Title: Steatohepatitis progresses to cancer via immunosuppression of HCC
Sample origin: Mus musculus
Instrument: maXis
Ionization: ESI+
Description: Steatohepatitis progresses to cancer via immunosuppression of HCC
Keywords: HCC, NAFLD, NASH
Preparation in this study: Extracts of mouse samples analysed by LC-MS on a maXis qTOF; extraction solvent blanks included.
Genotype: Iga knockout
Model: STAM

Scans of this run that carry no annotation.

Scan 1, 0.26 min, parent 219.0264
219.0290:100 125.9849:26 149.9934:26 203.0417:17 177.0609:16 90.9797:15 171.9944:13 200.1500:13 129.1041:12 176.9899:12 209.0542:12 84.9529:11 130.0874:10 172.0307:10 200.0224:10 84.0810:9 159.0489:9 164.0216:9 174.0103:8 183.1191:8 147.1077:7 162.0038:7

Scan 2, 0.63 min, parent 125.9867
84.9615:100 102.9715:15 125.9871:6

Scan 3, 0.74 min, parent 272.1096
272.1079:100 110.0710:14 221.0878:11 173.0891:10 236.9582:10 86.0985:10 186.9271:9 193.2028:9 186.0770:9 182.9534:8 225.1001:8 153.0218:8 201.0129:7 127.0864:7 131.0834:7 137.9666:7 175.9894:6 231.0833:6 268.9933:6 237.0268:6 234.8920:5 261.0698:4

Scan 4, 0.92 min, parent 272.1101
272.1136:100 155.0774:13 82.0671:11 116.0717:10 165.0557:10 171.0811:10 141.0288:10 179.1041:9 237.0213:9 118.0590:8 171.0126:8 198.9823:8 191.0668:8 247.0432:8 255.1294:8 204.1294:7 208.1532:7 139.1098:7 143.0320:7 203.0581:6 242.8831:5

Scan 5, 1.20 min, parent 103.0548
103.0549:100 84.9609:20 97.0296:15 79.0189:13

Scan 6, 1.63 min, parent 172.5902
84.9592:100 162.0089:73 143.0755:63 144.0005:51 129.1042:50 115.0429:42 169.0430:41 130.0591:40 126.0910:38 111.9886:37 145.0830:35 125.9830:32 132.0034:32 150.0131:32 110.1003:29 117.0720:28 142.0025:26 167.0136:25 150.9713:24 167.9717:24 170.0602:24 88.0155:22

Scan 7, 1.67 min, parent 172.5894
144.0799:100 143.0760:85 84.9623:66 149.0054:64 146.0677:56 102.9722:52 93.0411:49 170.0575:48 101.0983:46 130.0876:40 143.9881:36 141.1090:33 150.9689:33 167.0065:32 87.0940:29 105.9712:29 115.0769:29 131.0593:28 149.9602:28 159.9537:26 147.9979:21 132.0055:19

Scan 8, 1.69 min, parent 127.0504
127.0471:100 84.9627:20 110.0249:9 116.0366:8 102.9731:7 84.0456:5 112.1122:5

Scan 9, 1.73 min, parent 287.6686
215.1373:100 86.0971:92 171.1130:82 143.1162:76 159.0720:68 187.1432:66 169.0971:54 169.1317:43 173.0930:42 141.0643:42 120.0822:38 112.0506:37 173.1308:37 158.0953:35 187.1100:35 216.1469:32 272.1630:31 245.0084:27 274.8067:26 140.0593:25 255.0910:25 120.0595:24

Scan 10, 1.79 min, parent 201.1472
86.0977:100 201.1465:51 175.1194:28 193.0826:9 197.1301:8 130.0973:7 154.1148:6 168.1077:6 178.1180:6 87.1005:5 187.1248:5 116.0691:5 158.9609:5 176.9688:5 114.1038:5 155.1180:5 135.0942:4 171.9673:4 199.1828:4 184.0180:4 184.0990:4 129.1073:4

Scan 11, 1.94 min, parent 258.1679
86.0983:100 258.1691:80 132.1032:24 183.1100:20 175.1216:17 143.1175:12 197.1258:12 198.1086:10 87.1015:10 243.1553:10 227.1440:9 189.1231:8 149.0462:8 131.1217:7 242.1492:7 249.1747:7 176.1200:6 84.0437:6 141.1052:6 116.0690:6 248.1550:6 201.1500:6

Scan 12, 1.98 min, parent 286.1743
286.1728:100 86.0989:68 127.0896:48 229.1586:39 143.1191:36 110.0714:35 254.1531:34 142.0896:32 187.1081:26 136.0703:25 200.1393:23 130.0856:22 173.0876:20 130.0598:20 267.1242:18 249.1177:18 152.9568:17 272.1731:17 128.1082:16 156.0785:16 132.0990:16 177.0890:16

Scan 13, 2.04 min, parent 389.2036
389.2090:100 86.0974:74 373.1998:62 189.1178:55 355.1876:55 201.0856:51 387.2215:51 143.1209:45 132.1035:45 230.1394:45 258.1089:45 371.1990:39 243.1302:38 215.1361:33 102.0547:32 155.0841:32 229.1537:32 386.6991:30 203.1364:29 84.0452:28 263.1282:28 345.2126:27

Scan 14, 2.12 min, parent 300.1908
229.1542:100 300.1882:93 86.0985:48 169.0985:19 293.8233:13 296.1245:13 153.0670:13 84.0801:12 136.0780:11 163.0391:11 170.0653:11 225.1192:10 130.0884:10 183.1478:9 217.1430:9 255.1169:9 159.0626:9 212.7786:9 281.1401:9 147.0743:9 75.0247:8 175.1256:8

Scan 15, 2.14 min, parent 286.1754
286.1729:100 86.0975:73 141.0643:41 127.0913:40 147.1105:35 129.1019:32 120.0797:25 155.0818:23 201.1203:20 207.1081:20 272.1746:16 166.0599:15 284.1568:14 215.1384:14 202.1078:14 229.1561:13 116.0677:13 229.0480:13 229.1371:13 157.1044:12 110.0698:12 279.1553:12

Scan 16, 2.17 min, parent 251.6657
86.0983:100 130.0841:39 215.1391:34 123.0579:25 147.1145:20 84.0434:18 175.1185:16 163.0700:16 243.1448:15 199.1936:15 208.0716:13 240.0723:12 119.0510:12 138.0963:12 107.0465:12 158.1186:11 84.0827:11 244.1693:11 198.1105:10 235.8194:10 250.1619:9 158.0943:9

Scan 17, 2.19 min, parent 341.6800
86.0976:100 341.6775:81 110.0713:29 324.1297:13 306.1162:12 229.1546:12 319.1667:12 185.0886:8 318.6794:8 249.0978:7 116.0711:6 181.1051:6 119.0519:6 309.1396:6 136.0781:6 213.0815:6 327.1643:6 229.1245:6 198.1147:5 245.0401:5 276.1284:5 156.0736:5

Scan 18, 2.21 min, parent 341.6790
341.6804:100 86.0984:78 110.0717:29 229.1549:12 318.6810:11 324.1293:11 252.1106:9 136.0771:6 333.1685:6 143.1175:6 276.1351:5 132.1030:5 212.1002:5 324.1883:5 332.6772:5 258.1683:5 241.1110:4 175.1204:4 201.1266:4 155.1203:4 339.6966:4 228.1346:4

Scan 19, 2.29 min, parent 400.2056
400.2009:100 215.1384:49 86.1004:43 187.1066:33 263.1379:32 285.1556:30 175.1167:28 110.0700:27 173.0968:26 229.1518:25 127.0897:23 398.2307:23 171.1141:20 271.1715:20 216.1399:20 171.0795:19 105.0736:19 286.1702:19 195.0685:19 345.1780:19 397.2196:18 172.0757:18

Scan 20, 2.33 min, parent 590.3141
590.3152:100 187.1072:49 587.3075:43 159.1164:32 588.2749:29 475.2302:22 177.0846:20 211.1050:20 230.1100:20 157.0591:19 443.7021:19 228.1358:18 203.1032:17 202.0885:17 242.1114:17 501.2730:15 587.2169:14 159.0704:14 291.1214:13 183.1109:13 270.1585:13 187.0689:12

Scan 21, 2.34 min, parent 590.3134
590.3085:100 588.2953:62 187.1093:25 274.1246:18 229.1619:13 240.1235:13 129.0976:13 171.1109:12 211.1086:12 300.1845:12 587.2242:12 173.0808:11 387.1896:11 572.8539:11 215.1522:11 158.0703:11 202.0826:11 578.7790:11 587.3120:11 588.2369:11 177.0880:10 470.2375:10

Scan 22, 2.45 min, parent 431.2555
431.2560:100 429.2606:55 187.1082:54 86.0990:36 173.0906:29 147.1140:26 309.1411:24 422.2468:22 275.1714:19 159.1125:19 338.2007:18 187.1481:16 215.1350:16 300.1698:16 247.1086:16 169.0988:16 312.1607:16 314.2021:16 202.0800:15 229.1546:14 244.1277:14 282.1575:14

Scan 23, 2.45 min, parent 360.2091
360.2063:100 229.1189:96 243.1344:73 86.0982:56 214.1539:36 261.1442:31 228.1316:27 215.1391:27 116.0718:26 157.1323:26 221.1258:25 102.0568:24 202.1297:20 247.1167:20 229.1549:20 231.1730:19 120.0794:19 197.1275:19 130.0847:18 132.1019:17 240.2030:17 319.1918:17

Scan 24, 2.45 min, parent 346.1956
201.1200:100 86.0978:77 187.1080:56 203.1263:55 229.1198:47 116.0716:43 120.0822:38 231.1165:37 215.0976:36 308.0562:31 344.2012:30 156.1046:28 335.7126:24 338.8268:22 228.1115:22 129.0673:22 165.0783:22 170.0578:21 214.1166:21 252.1073:21 171.1198:19 157.0953:19

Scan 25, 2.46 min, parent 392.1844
392.1805:100 86.0976:79 279.1346:69 120.0807:52 245.1132:44 136.0748:39 101.0727:32 199.1078:30 177.1033:30 244.1659:30 216.0865:28 166.0834:28 183.1123:22 243.1316:22 147.1137:21 157.0965:21 390.2059:21 132.1018:21 228.1305:21 337.6752:19 215.1421:19 375.1959:19

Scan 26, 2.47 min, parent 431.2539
431.2486:100 120.0785:29 86.0986:26 159.1153:25 309.1432:24 187.1424:21 200.1393:21 187.1120:21 162.0903:20 116.0706:20 300.1520:19 129.0999:18 429.2693:17 295.1281:17 201.1070:16 244.1681:16 200.1057:16 186.1264:15 422.2466:15 215.1346:15 429.5195:14 421.2205:14

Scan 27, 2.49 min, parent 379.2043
377.1451:100 243.0873:27 120.0784:25 379.2045:21 355.1900:15 172.0849:14 136.0752:13 234.1250:13 104.0521:12 235.1425:11 261.1597:11 263.1409:11 216.0748:10 244.0903:10 298.6872:10 377.2226:9 185.0938:9 359.1472:9 171.1123:8 167.0856:8 258.0868:8 116.0702:8

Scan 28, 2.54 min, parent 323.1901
120.0824:100 177.1035:49 104.0517:46 86.0982:31 129.1027:28 167.0799:27 159.0937:26 121.0858:25 166.0887:24 260.1935:21 153.1008:19 147.1192:18 260.2165:18 84.0822:17 143.1193:17 197.1294:17 225.1352:17 307.6732:15 136.0752:14 287.1426:14 228.1322:14 175.1372:14

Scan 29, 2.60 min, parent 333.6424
86.0964:100 173.1311:73 201.1199:64 120.0823:47 175.0868:46 147.1104:33 305.0627:29 171.1517:27 287.1034:27 199.1116:26 279.1327:26 221.0913:24 303.1429:23 253.1264:22 191.1160:22 185.1263:21 140.0424:21 210.0581:20 186.1270:20 320.1318:20 152.1163:19 87.0997:19

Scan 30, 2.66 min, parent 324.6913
324.6921:100 86.0986:47 120.0819:45 208.0602:28 323.1379:25 242.1104:25 317.8571:24 167.0837:23 185.0908:21 165.0980:19 139.0879:18 203.0767:17 130.0899:16 224.1036:14 308.1210:13 116.0796:12 228.1178:12 98.0652:12 130.0707:12 177.0495:12 294.1785:12 143.1358:11

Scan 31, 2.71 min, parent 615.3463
615.3489:100 484.2487:56 243.1059:49 120.0804:32 371.1658:32 226.0843:28 227.1069:24 493.2552:24 175.1204:21 355.2332:20 132.0731:20 215.1346:19 200.1408:18 209.0595:16 231.1148:16 132.1053:15 164.0839:15 242.1511:15 336.1219:14 401.2004:14 485.2350:14 348.1148:13

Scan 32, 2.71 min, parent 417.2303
262.1509:100 120.0801:89 417.2300:80 175.1203:57 86.0965:56 171.0786:56 129.1051:51 219.0782:50 191.1225:47 216.1212:44 147.1142:42 189.1301:40 214.1022:40 215.1354:39 393.1499:39 87.0562:39 247.1135:39 186.0585:38 223.1028:37 104.0536:35 244.1340:35 126.0549:32

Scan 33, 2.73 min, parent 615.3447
615.3405:100 484.2495:25 243.1075:23 371.1726:19 132.0764:17 196.1431:13 414.2207:11 373.2464:11 101.0716:10 612.3347:10 279.0922:10 356.1122:10 308.1634:9 409.0488:9 230.1547:9 612.6277:9 613.2999:9 598.3077:9 215.1337:8 116.0723:8 476.1695:8 201.1234:8

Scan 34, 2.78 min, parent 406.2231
120.0807:100 406.2210:86 261.1591:56 86.0981:36 213.1649:32 233.1618:32 288.1007:18 175.0713:17 288.1322:16 397.2148:16 357.7326:14 185.1618:14 231.1180:14 357.2277:14 130.0884:13 391.1949:13 397.7325:13 261.1184:12 156.0826:10 129.0995:10 84.0823:10 155.0470:9

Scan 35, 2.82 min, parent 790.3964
231.1324:100 790.3973:58 788.4192:34 717.4183:20 232.1319:18 314.1628:14 86.0977:14 179.0878:13 159.0964:13 616.1049:13 547.2626:13 527.1803:12 523.2959:12 787.4037:12 659.1469:12 299.1205:11 156.0714:11 730.3277:11 706.3461:11 187.1363:10 127.0840:10 663.3029:10

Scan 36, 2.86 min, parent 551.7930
551.7943:100 243.1349:64 549.2416:36 526.9941:31 229.1520:31 120.0808:28 314.1743:27 157.0959:24 286.1355:24 549.7869:22 358.1630:22 525.2383:22 284.1061:21 215.1243:21 290.1106:21 363.1731:20 210.1017:20 86.0983:20 155.0813:19 472.4928:19 102.0527:17 172.0768:17

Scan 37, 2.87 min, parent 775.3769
773.4023:100 775.3851:91 214.1158:61 186.1237:49 656.3345:41 215.1422:37 430.2012:36 772.2435:34 159.0796:33 301.1525:32 343.1998:32 233.1252:30 185.1283:28 227.0620:27 409.1742:27 420.2085:27 473.2052:27 181.0943:26 630.2611:26 212.1041:26 225.1257:25 590.1865:25

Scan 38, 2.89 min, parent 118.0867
118.0869:100 103.0108:8

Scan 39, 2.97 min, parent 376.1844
376.1830:100 116.0710:22 143.1155:19 86.0969:17 374.2296:16 171.1130:13 172.1142:11 221.1279:10 231.0206:9 110.0710:9 233.0975:9 127.0846:8 166.0443:8 245.1359:8 374.1787:8 279.1279:8 227.1730:8 374.1215:8 120.0838:8 261.1587:8 232.0669:7 277.0849:7

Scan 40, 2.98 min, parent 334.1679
120.0819:100 334.1631:99 240.1581:73 222.1514:37 143.1181:35 86.0976:30 233.1270:23 288.1722:22 177.1044:20 194.1537:19 290.1077:19 104.0542:19 324.6605:18 207.1083:18 328.9317:17 129.1011:16 229.0904:16 240.1166:15 270.1487:15 211.1715:15 242.1651:15 310.0727:15

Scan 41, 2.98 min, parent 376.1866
376.1842:100 86.0984:31 279.1325:13 233.1276:12 199.1797:10 356.2224:10 335.1608:10 188.0584:10 166.0492:10 129.1011:9 210.0818:9 355.1911:9 116.0675:9 244.1331:8 342.1238:8 158.0902:8 121.0845:8 367.8925:8 218.1357:8 284.1657:8 117.0727:7 218.0727:7

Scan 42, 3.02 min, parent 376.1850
376.1857:100 86.0978:23 263.1385:14 120.0802:14 310.6806:12 201.1205:10 142.0646:10 352.2074:10 108.0012:10 130.0683:10 217.0973:9 358.8575:9 182.0784:8 334.1265:8 199.0658:8 201.0949:8 333.2041:8 101.0719:8 256.1825:8 241.0247:7 247.0699:7 371.8466:7

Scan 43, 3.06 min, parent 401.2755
229.1552:100 86.0976:90 143.1205:61 401.2804:59 120.0822:57 270.1814:44 129.1016:39 171.1097:31 245.1869:27 116.0719:25 159.0949:25 225.1245:23 288.1970:22 399.2622:21 201.1279:19 184.1426:19 399.1293:19 110.0709:18 213.1656:18 385.2317:17 367.1494:17 399.2357:17

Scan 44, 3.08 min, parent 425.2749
425.2807:100 310.2058:30 211.1471:29 120.0800:29 169.1299:21 185.1276:15 326.2079:14 335.1624:14 323.7171:14 423.2240:14 197.1221:13 116.0727:13 212.1475:13 215.1376:13 183.1529:12 193.1296:12 292.1265:12 381.2261:12 297.1929:12 227.0894:11 235.9715:11 412.1584:11

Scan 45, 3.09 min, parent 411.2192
120.0815:100 411.2224:80 261.1571:29 233.1652:26 159.0931:21 86.0992:20 129.1044:19 141.1044:14 229.1577:13 260.1993:11 284.1001:10 130.0625:9 104.0525:9 357.1917:9 142.0638:9 175.1163:7 408.7392:7 268.1292:7 402.6982:7 285.1099:7 337.2040:7 163.1182:7

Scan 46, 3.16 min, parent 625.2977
625.3043:100 187.1080:93 188.1099:24 217.0987:24 215.1365:22 120.0816:19 623.3376:17 622.0312:16 412.2071:15 284.1553:15 213.1223:14 439.1971:14 292.1245:13 229.1404:13 622.2866:13 411.2099:12 622.9981:12 293.1407:12 235.1110:11 461.2056:11 548.2838:11 615.5270:11

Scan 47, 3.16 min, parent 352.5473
86.0973:100 199.1811:48 120.0826:31 129.1020:19 84.0846:19 262.1421:19 333.1997:18 195.0847:17 167.0989:16 178.1308:13 342.1551:13 184.1099:12 230.1189:12 147.1157:12 203.1461:11 197.0364:10 233.1596:10 277.1805:10 152.0394:10 220.0636:10 235.0879:10 319.2019:10

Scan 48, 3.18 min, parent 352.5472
86.0978:100 199.1832:48 110.0719:39 84.0805:19 120.0841:18 251.1501:18 226.1130:17 342.1610:16 88.0408:16 195.0905:15 288.1967:14 201.1346:13 205.0945:13 157.1271:13 324.1436:13 334.6954:12 87.0976:12 326.1964:12 166.0693:11 257.1371:11 122.0723:11 147.0123:11

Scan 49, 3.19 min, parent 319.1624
319.1610:100 222.1080:29 233.1597:26 110.0715:16 301.1142:16 124.0773:14 230.0661:14 295.8890:13 311.1306:13 229.0988:13 229.1576:13 272.1538:13 131.0882:13 194.0930:13 263.1326:13 294.0241:13 305.0993:13 159.0910:12 193.1359:12 291.1597:12 130.9949:12 149.0959:12

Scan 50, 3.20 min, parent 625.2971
625.3019:100 622.0356:46 207.1177:43 187.1068:43 255.1086:35 623.3061:30 120.0801:28 213.1252:27 383.1879:22 168.0915:22 622.3034:21 396.2239:21 201.1202:19 187.1414:18 134.0652:18 295.1372:18 406.1194:18 464.2150:18 579.4480:18 217.1046:17 436.2322:17 528.2305:17

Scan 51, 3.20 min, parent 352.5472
86.0982:100 120.0844:45 195.0859:28 262.1375:28 147.1131:28 84.0826:27 110.0746:26 130.0856:26 243.1782:21 199.1823:19 185.1326:19 167.0936:18 287.2017:18 200.0744:16 348.4296:16 340.1586:16 196.0932:16 251.1476:16 226.1188:15 92.0580:14 338.2065:14 342.1589:14

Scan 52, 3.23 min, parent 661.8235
661.8267:100 315.1391:66 659.3519:42 147.1164:40 658.6609:39 658.9821:39 186.0857:38 217.1143:33 614.2784:32 229.1524:29 86.0977:28 159.0921:28 200.1387:28 136.0775:28 604.2910:27 474.2332:26 317.1404:25 199.1261:25 210.1500:23 333.1458:23 260.1889:22 293.2086:22

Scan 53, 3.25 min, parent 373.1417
293.1857:100 168.1024:46 150.0900:24 294.1882:16 166.0855:13 291.1664:12 275.1705:8 86.0979:8 148.0749:7 120.0836:7 371.1570:6 229.1496:6 159.0925:6 245.1337:5 233.1622:5 217.1383:5 329.6586:5 167.0881:4 330.1355:4 126.0884:4 230.1598:4 263.1364:4

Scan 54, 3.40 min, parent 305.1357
305.1330:100 180.1034:36 180.0673:7 196.1137:7 251.0983:6 213.7885:6 178.0369:6 213.1504:6 269.1940:6 229.1164:5 235.0858:5 298.1500:5 303.1736:5 211.1258:5 181.1047:5 229.8185:5 288.0918:5 243.0902:5 87.0957:4 124.0774:4 132.9948:4 228.0537:4

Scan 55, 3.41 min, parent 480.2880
480.2877:100 185.1653:77 86.0993:68 200.1363:51 213.1600:42 120.0806:30 440.2842:23 374.2100:22 228.1310:21 471.7746:20 180.1019:20 229.1584:19 478.3118:19 304.1788:18 327.2061:18 84.0851:17 214.1704:16 356.1874:16 183.1131:15 478.7659:15 279.1370:15 439.0704:15

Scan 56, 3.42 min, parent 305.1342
305.1334:100 180.1016:34 124.0741:10 86.0992:9 303.1121:9 286.7155:8 303.1757:7 144.9861:7 259.1191:6 162.0693:6 263.1057:6 91.0566:5 95.0882:5 95.0533:5 121.0714:5 181.1347:5 211.0754:5 238.0356:5 273.1035:5 132.1010:5 154.9054:5 181.0717:5

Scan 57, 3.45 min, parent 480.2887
480.2875:100 185.1637:55 86.0998:38 120.0802:36 327.2078:29 377.1159:27 213.1546:23 459.0855:17 217.1162:16 284.1252:16 359.1065:16 200.1410:16 440.2832:13 187.1084:13 374.7020:13 471.7773:13 186.1671:12 180.0798:12 234.0356:11 227.1777:10 333.1252:10 478.2638:10

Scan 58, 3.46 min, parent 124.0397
124.0391:100 123.0545:33 124.0897:12

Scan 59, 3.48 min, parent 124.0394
124.0394:100 78.0357:4

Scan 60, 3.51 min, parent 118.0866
118.0856:100 117.0702:12 116.9664:5

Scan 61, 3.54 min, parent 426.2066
180.1021:100 305.1848:54 424.1801:17 181.1077:10 120.0803:8 379.1897:5 306.1852:5 226.1192:5 361.1500:5 424.0915:5 116.0721:5 266.0911:5 370.1720:4 392.7061:4 250.1510:4 292.1999:4 327.1647:4 353.2456:4 380.6557:4 190.1261:4 291.1867:4 352.1818:4

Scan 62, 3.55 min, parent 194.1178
194.1191:100 135.0441:21 125.0043:19 93.0682:17 128.9531:15 93.0201:14 136.0486:13 140.0284:11 174.0129:11 164.9672:9 170.9687:6

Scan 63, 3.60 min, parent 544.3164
229.1537:100 544.3157:29 507.4966:23 360.1942:14 136.0735:14 526.5092:13 498.4987:13 230.1566:9 271.1465:9 185.1307:8 86.0985:8 157.1326:7 159.0957:7 542.2534:7 145.0612:6 442.4852:6 542.2896:6 315.1582:5 467.7422:5 504.2840:5 429.2149:5 448.1441:5
